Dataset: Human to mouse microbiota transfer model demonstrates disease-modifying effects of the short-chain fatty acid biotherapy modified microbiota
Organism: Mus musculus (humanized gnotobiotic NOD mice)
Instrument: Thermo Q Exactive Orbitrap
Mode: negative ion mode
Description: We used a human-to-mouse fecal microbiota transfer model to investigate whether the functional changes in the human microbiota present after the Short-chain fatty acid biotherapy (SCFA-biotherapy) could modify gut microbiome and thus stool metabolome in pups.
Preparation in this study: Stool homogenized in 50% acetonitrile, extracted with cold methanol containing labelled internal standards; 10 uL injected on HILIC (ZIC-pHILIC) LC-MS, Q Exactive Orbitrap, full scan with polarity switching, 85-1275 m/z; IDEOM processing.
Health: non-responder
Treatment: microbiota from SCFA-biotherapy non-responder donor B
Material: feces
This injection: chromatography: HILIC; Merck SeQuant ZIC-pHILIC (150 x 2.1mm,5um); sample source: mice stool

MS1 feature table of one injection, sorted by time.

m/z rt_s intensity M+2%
382.172 640 4.1e5 -
342.149 640 3.8e5 -
121.041 640 3.6e5 -
136.040 640 2.8e5 -
180.981 641 2.8e6 -
187.072 641 2.2e6 -
237.061 641 2.1e6 -
173.093 641 1.2e6 -
530.150 641 7.6e5 -
300.107 641 6.0e5 -
184.073 641 3.3e5 -
149.045 642 1.3e6 -
162.077 642 8.6e5 -
224.093 642 6.5e5 -
316.103 642 6.4e5 -
184.098 642 6.3e5 -
295.129 642 6.1e5 -
358.089 642 4.5e5 -
490.204 642 4.2e5 -
171.030 642 4.2e5 -
201.077 642 3.2e5 -
94.980 643 2.2e6 -
341.147 643 2.1e6 -
331.118 643 2.0e6 -
221.012 643 1.5e6 -
238.072 643 1.4e6 -
339.072 643 9.1e5 -
307.081 643 5.2e5 -
365.134 644 1.8e6 -
259.046 644 6.1e5 -
142.543 644 5.9e5 -
93.045 644 5.9e5 -
212.056 644 5.6e5 -
294.084 644 4.6e5 -
277.128 644 4.4e5 -
94.030 644 3.4e5 -
215.082 645 1.9e6 -
156.013 645 9.4e5 -
330.167 645 8.1e5 -
463.088 645 7.2e5 -
223.045 645 5.5e5 -
229.082 645 4.9e5 -
387.059 645 4.7e5 -
258.061 645 4.6e5 -
306.091 645 3.6e5 -
166.061 645 2.9e5 -
303.072 646 1.7e6 -
194.057 646 9.0e5 -
293.114 646 6.5e5 -
132.045 646 5.0e5 -
289.141 646 5.0e5 -
123.045 646 4.8e5 -
92.065 646 3.4e5 -
432.060 646 1.5e6 -
308.080 646 9.3e5 -
134.061 646 6.5e5 -
341.087 646 6.3e5 -
318.083 646 6.1e5 -
436.083 646 6.1e5 -
247.045 646 5.7e5 -
207.016 646 4.6e5 -
188.035 647 1.8e6 -
438.103 647 1.0e6 -
209.054 647 7.1e5 -
329.102 647 6.8e5 -
277.217 647 5.3e5 -
269.042 648 2.8e6 -
242.022 648 2.7e6 -
147.032 648 1.9e6 -
230.103 648 7.4e5 -
398.054 648 7.1e5 -
282.252 648 5.9e5 -
185.057 648 5.3e5 -
144.045 648 4.8e5 -
302.088 648 4.7e5 -
457.062 648 4.5e5 -
96.960 648 4.4e5 -
425.167 648 3.8e5 -
187.061 649 1.5e6 -
282.056 649 1.2e6 -
368.098 649 1.0e6 -
389.156 649 9.5e5 -
430.230 649 6.6e5 -
399.151 649 5.1e5 -
360.128 649 4.9e5 -
220.072 649 4.4e5 -
250.010 649 4.3e5 -
339.092 649 4.2e5 -
284.077 649 4.1e5 -
120.046 649 3.0e5 -
435.080 650 2.3e6 -
274.093 650 2.1e6 -
474.126 650 1.8e6 57
370.113 650 1.6e6 -
288.109 650 1.4e6 -
217.035 650 7.1e5 -
220.083 650 7.1e5 -
264.074 650 6.6e5 -
428.118 650 6.2e5 -
240.087 650 5.0e5 -
392.098 650 4.4e5 -
290.002 650 4.2e5 -
268.020 651 1.9e6 -
289.055 651 1.7e6 -
434.075 651 1.0e6 -
128.072 651 7.7e5 -
263.023 651 6.6e5 -
118.029 651 6.4e5 -
225.077 651 5.7e5 -
463.183 651 5.6e5 -
223.083 651 4.8e5 -
193.050 651 4.5e5 -
282.029 652 1.7e6 -
164.064 652 1.3e6 -
244.019 652 1.2e6 -
265.093 652 8.9e5 -
496.107 652 8.2e5 -
429.198 652 5.7e5 -
270.045 652 5.0e5 -
329.048 652 4.7e5 -
433.088 652 4.6e5 -
215.103 652 3.9e5 -
213.088 652 3.8e5 -
206.019 653 2.2e6 -
351.055 653 1.4e6 -
261.088 653 9.3e5 -
135.066 653 5.5e5 -
353.100 653 3.2e5 -
111.045 653 3.1e5 -
248.077 654 1.2e6 -
565.118 654 1.2e6 -
307.065 654 1.1e6 -
403.124 654 8.3e5 -
153.029 654 8.2e5 -
246.052 654 5.3e5 -
366.137 654 5.1e5 -
538.127 654 5.1e5 -
130.051 654 4.6e5 -
387.187 654 4.1e5 -
119.050 654 3.8e5 -
305.125 655 2.9e6 -
261.062 655 9.1e5 -
365.099 655 7.0e5 -
255.109 655 5.4e5 -
283.093 655 4.9e5 -
273.129 655 4.8e5 -
117.019 655 4.5e5 -
115.004 655 4.5e5 -
180.078 655 4.3e5 -
256.236 655 4.1e5 -
291.109 655 4.1e5 -
197.022 655 3.4e5 -
146.046 656 2.6e6 -
169.050 656 1.0e6 -
227.041 656 6.9e5 -
108.050 656 5.1e5 -
537.124 656 2.0e6 -
317.134 656 1.0e6 -
209.045 656 3.3e5 -
326.124 656 3.3e5 -
108.045 656 2.8e5 -
287.096 657 1.5e6 -
299.136 657 1.4e6 -
257.078 657 4.4e5 -
294.120 657 3.2e5 -
296.100 658 8.5e5 -
323.077 658 7.4e5 -
630.345 658 5.5e5 -
266.066 658 3.0e5 -
131.035 659 1.5e6 -
397.161 659 1.1e6 -
252.088 659 7.6e5 -
206.062 659 7.0e5 -
382.136 659 4.5e5 -
236.055 659 2.7e5 -
279.098 660 2.8e6 -
256.094 660 1.4e6 -
382.173 660 5.9e5 -
150.042 660 4.2e5 -
250.039 660 4.1e5 -
173.009 660 3.5e5 -
404.156 660 3.2e5 -
141.019 660 3.0e5 -
282.558 660 2.9e5 -
358.114 660 2.8e5 -
313.104 660 2.8e5 -
431.118 661 7.9e5 -
211.072 661 4.3e5 -
434.176 661 2.9e5 -
175.025 662 8.9e5 -
334.114 662 5.4e5 -
387.108 662 5.4e5 -
136.040 662 2.9e5 -
412.147 662 2.9e5 -
254.103 663 8.9e5 -
160.081 663 5.7e5 -
207.029 663 2.8e5 -
325.115 664 5.8e5 -
137.024 664 4.4e5 -
411.135 664 4.1e5 -
